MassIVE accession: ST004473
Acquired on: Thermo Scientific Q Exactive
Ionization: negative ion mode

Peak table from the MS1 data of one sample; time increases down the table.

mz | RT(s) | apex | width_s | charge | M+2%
92.025 | 151 | 1.1e5 | 6 | - | -
166.040 | 151 | 1.1e5 | 8 | - | -
213.015 | 151 | 1.1e5 | 5 | - | -
295.228 | 151 | 8.9e4 | 8 | - | -
91.030 | 151 | 8.8e4 | 4 | - | -
367.359 | 151 | 7.6e4 | 2 | - | -
255.197 | 151 | 7.3e4 | 3 | - | -
122.025 | 151 | 7.0e4 | 4 | - | -
698.287 | 151 | 6.9e4 | 10 | - | -
120.045 | 151 | 6.1e4 | 3 | - | -
444.251 | 151 | 5.8e4 | 3 | - | -
221.155 | 151 | 5.4e4 | 9 | - | -
196.025 | 151 | 5.3e4 | 4 | - | -
132.923 | 151 | 3.6e4 | 2 | - | -
311.296 | 151 | 4.0e5 | 8 | - | -
149.009 | 151 | 3.2e5 | 6 | - | -
473.384 | 151 | 3.1e5 | 7 | 1 | -
299.259 | 151 | 2.3e5 | 4 | 1 | -
208.935 | 151 | 2.3e5 | 7 | - | -
501.416 | 151 | 2.2e5 | 7 | - | -
436.246 | 151 | 2.2e5 | 4 | - | -
314.078 | 151 | 2.1e5 | 4 | - | -
211.134 | 151 | 1.7e5 | 5 | - | -
373.046 | 151 | 1.5e5 | 4 | - | -
401.088 | 151 | 1.5e5 | 5 | 1 | -
395.244 | 151 | 1.4e5 | 5 | - | -
448.329 | 151 | 1.0e5 | 5 | - | -
641.573 | 151 | 9.4e4 | 3 | - | -
84.009 | 151 | 9.1e4 | 7 | - | -
136.991 | 151 | 8.5e4 | 6 | - | -
479.338 | 151 | 8.0e4 | 3 | - | -
210.932 | 151 | 7.9e4 | 4 | - | -
487.364 | 151 | 7.9e4 | 3 | - | -
538.256 | 151 | 7.4e4 | 2 | - | -
204.015 | 151 | 7.1e4 | 13 | - | -
403.049 | 151 | 7.0e4 | 3 | - | -
402.295 | 151 | 6.2e4 | 3 | - | -
419.054 | 151 | 6.1e4 | 5 | - | -
116.921 | 151 | 5.2e4 | 5 | - | -
687.411 | 151 | 4.9e4 | 3 | - | -
301.166 | 152 | 3.6e5 | 5 | - | -
467.244 | 152 | 3.5e5 | 5 | - | -
457.226 | 152 | 2.8e5 | 9 | 1 | -
179.035 | 152 | 2.5e5 | 5 | - | -
498.274 | 152 | 2.2e5 | 3 | - | -
283.114 | 152 | 2.1e5 | 9 | - | -
539.252 | 152 | 2.0e5 | 5 | - | -
140.919 | 152 | 1.9e5 | 3 | - | -
252.884 | 152 | 1.8e5 | 5 | - | -
297.047 | 152 | 1.8e5 | 6 | - | -
613.542 | 152 | 1.6e5 | 6 | 1 | -
421.334 | 152 | 1.4e5 | 3 | - | -
465.258 | 152 | 1.2e5 | 3 | - | -
471.255 | 152 | 1.2e5 | 3 | - | -
515.204 | 152 | 1.1e5 | 3 | - | -
517.202 | 152 | 1.1e5 | 3 | - | -
775.631 | 152 | 1.1e5 | 3 | - | -
524.270 | 152 | 9.0e4 | 3 | - | -
339.327 | 152 | 8.3e4 | 6 | - | -
266.078 | 152 | 7.9e4 | 5 | - | -
792.575 | 152 | 1.5e5 | 5 | - | -
118.005 | 152 | 8.6e4 | 5 | - | -
112.972 | 152 | 8.1e4 | 6 | - | -
529.447 | 152 | 7.8e4 | 2 | - | -
104.458 | 152 | 7.4e4 | 4 | - | -
99.926 | 152 | 6.5e4 | 12 | - | -
401.291 | 153 | 3.9e5 | 10 | - | -
431.337 | 153 | 3.5e5 | 6 | - | -
715.609 | 153 | 2.5e5 | 6 | 1 | -
764.544 | 153 | 1.2e5 | 4 | - | -
218.896 | 153 | 1.2e5 | 3 | - | -
403.566 | 153 | 1.1e5 | 2 | - | -
418.049 | 154 | 4.0e5 | 6 | - | -
412.197 | 154 | 3.4e5 | 7 | - | -
240.059 | 154 | 2.9e5 | 6 | - | -
96.960 | 154 | 1.5e5 | 7 | - | -
421.309 | 154 | 1.4e5 | 6 | - | -
689.069 | 154 | 6.4e4 | 5 | - | -
672.139 | 154 | 4.5e4 | 6 | - | -
694.568 | 154 | 4.1e5 | 5 | - | -
182.825 | 154 | 2.9e5 | 6 | - | -
377.281 | 154 | 2.9e5 | 8 | - | -
257.240 | 154 | 2.8e5 | 3 | - | -
438.243 | 154 | 2.7e5 | 6 | - | -
400.307 | 154 | 1.8e5 | 7 | - | -
215.015 | 154 | 1.2e5 | 10 | - | -
443.223 | 154 | 1.1e5 | 3 | - | -
132.045 | 154 | 4.4e4 | 13 | - | -
415.307 | 155 | 2.7e5 | 7 | - | -
405.313 | 155 | 2.5e5 | 7 | - | -
241.057 | 155 | 1.7e5 | 6 | - | -
184.823 | 155 | 1.4e5 | 5 | - | -
747.600 | 155 | 1.4e5 | 6 | - | -
791.553 | 155 | 1.2e5 | 4 | - | -
496.239 | 155 | 1.1e5 | 8 | - | -
140.986 | 155 | 6.7e4 | 7 | - | -
397.281 | 155 | 5.3e4 | 6 | - | -
112.999 | 155 | 4.1e4 | 3 | - | -
165.894 | 155 | 3.8e5 | 6 | - | -
687.579 | 155 | 3.0e5 | 6 | 1 | -
